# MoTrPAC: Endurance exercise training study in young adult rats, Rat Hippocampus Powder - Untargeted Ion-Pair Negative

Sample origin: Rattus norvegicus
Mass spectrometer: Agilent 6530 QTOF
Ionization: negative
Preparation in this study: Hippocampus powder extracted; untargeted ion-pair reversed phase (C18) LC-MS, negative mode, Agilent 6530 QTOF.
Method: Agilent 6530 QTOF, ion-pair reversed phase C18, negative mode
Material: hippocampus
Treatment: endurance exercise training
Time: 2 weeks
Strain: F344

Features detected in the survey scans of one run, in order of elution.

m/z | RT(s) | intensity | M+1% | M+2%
466.296 | 937 | 1.1e3 | - | -
511.303 | 938 | 4.1e3 | 38 | -
1168.706 | 938 | 2.7e3 | 63 | 26
1124.678 | 938 | 1.9e3 | - | -
541.328 | 938 | 1.8e3 | - | -
873.501 | 938 | 1.7e3 | 83 | -
1049.840 | 938 | 1.3e3 | - | -
972.867 | 938 | 1.2e3 | - | -
868.565 | 938 | 1.1e3 | - | -
571.337 | 939 | 4.2e3 | - | -
947.587 | 939 | 3.1e3 | 65 | -
1032.566 | 939 | 2.7e3 | 49 | -
626.306 | 939 | 2.7e3 | - | -
1117.542 | 939 | 2.0e3 | 88 | -
812.584 | 939 | 1.9e3 | - | -
609.349 | 939 | 1.5e3 | - | -
520.313 | 939 | 1.3e3 | - | -
552.341 | 939 | 1.3e3 | - | -
972.164 | 940 | 5.2e3 | 33 | -
925.605 | 940 | 3.9e3 | 71 | 22
1142.118 | 940 | 3.5e3 | 32 | -
471.263 | 940 | 1.7e3 | - | -
711.281 | 940 | 1.4e3 | - | -
361.236 | 941 | 4.5e3 | - | -
1057.141 | 941 | 4.3e3 | 41 | -
364.211 | 941 | 4.0e3 | - | -
629.281 | 941 | 3.0e3 | 41 | -
572.332 | 941 | 2.8e3 | - | -
443.240 | 941 | 1.8e3 | - | -
869.562 | 941 | 1.2e3 | - | -
1080.653 | 941 | 1.1e3 | - | -
1165.732 | 941 | 1.1e3 | - | -
920.544 | 941 | 1.0e3 | - | -
568.357 | 942 | 3.9e3 | - | -
634.337 | 942 | 2.4e3 | - | -
998.165 | 942 | 1.9e3 | 38 | -
495.302 | 942 | 1.4e3 | - | -
567.342 | 943 | 3.8e3 | - | -
564.366 | 943 | 2.5e3 | - | -
385.279 | 943 | 1.8e3 | - | -
1194.723 | 943 | 1.7e3 | - | -
889.191 | 943 | 1.1e3 | - | -
626.343 | 944 | 2.0e3 | - | -
438.298 | 944 | 1.9e3 | - | -
790.586 | 944 | 1.2e3 | - | -
924.527 | 944 | 1.1e3 | - | -
905.518 | 945 | 1.1e3 | - | -
636.350 | 945 | 1.0e3 | - | -
805.438 | 946 | 5.2e3 | 43 | 24
480.309 | 946 | 4.9e3 | - | -
627.432 | 946 | 2.1e3 | - | -
622.377 | 946 | 1.8e3 | - | -
713.295 | 946 | 1.5e3 | - | -
974.382 | 946 | 1.0e3 | - | -
952.403 | 947 | 3.7e3 | 58 | -
540.367 | 947 | 3.5e3 | 45 | -
666.405 | 947 | 1.5e3 | - | -
396.146 | 947 | 1.2e3 | - | -
597.357 | 947 | 1.2e3 | - | -
923.526 | 947 | 1.2e3 | - | -
735.241 | 947 | 1.1e3 | - | -
1028.433 | 947 | 1.1e3 | - | -
670.330 | 948 | 4.0e3 | 40 | -
464.314 | 948 | 3.2e3 | - | -
755.307 | 948 | 3.1e3 | - | -
628.320 | 948 | 1.5e3 | - | -
634.268 | 948 | 1.1e3 | - | -
474.977 | 948 | 1.1e3 | - | -
840.285 | 949 | 4.0e3 | - | -
415.307 | 949 | 3.9e3 | 31 | -
486.876 | 949 | 2.9e3 | - | -
953.041 | 949 | 1.2e3 | - | -
926.266 | 949 | 1.1e3 | - | -
465.321 | 950 | 2.5e3 | 42 | -
472.003 | 950 | 1.4e3 | - | -
329.249 | 951 | 4.2e3 | 29 | -
1122.996 | 951 | 1.7e3 | - | -
569.358 | 952 | 5.3e3 | 30 | -
566.381 | 952 | 2.2e3 | 59 | -
506.326 | 952 | 1.8e3 | - | -
491.325 | 952 | 1.5e3 | - | -
414.227 | 952 | 1.2e3 | - | -
741.809 | 953 | 5.3e3 | - | -
596.357 | 953 | 2.5e3 | - | -
1032.368 | 953 | 2.4e3 | 39 | -
402.297 | 953 | 1.7e3 | - | -
450.299 | 953 | 1.5e3 | - | -
610.371 | 953 | 1.5e3 | - | -
654.335 | 953 | 1.3e3 | - | -
411.253 | 953 | 1.2e3 | - | -
824.288 | 953 | 1.2e3 | - | -
755.447 | 953 | 1.2e3 | 63 | -
877.498 | 954 | 2.0e3 | 69 | -
433.332 | 954 | 1.6e3 | - | -
931.528 | 954 | 1.3e3 | - | -
390.225 | 954 | 1.1e3 | - | -
305.249 | 955 | 3.6e3 | - | -
914.242 | 955 | 1.1e3 | - | -
715.415 | 956 | 3.4e3 | 48 | -
701.398 | 956 | 2.0e3 | 34 | -
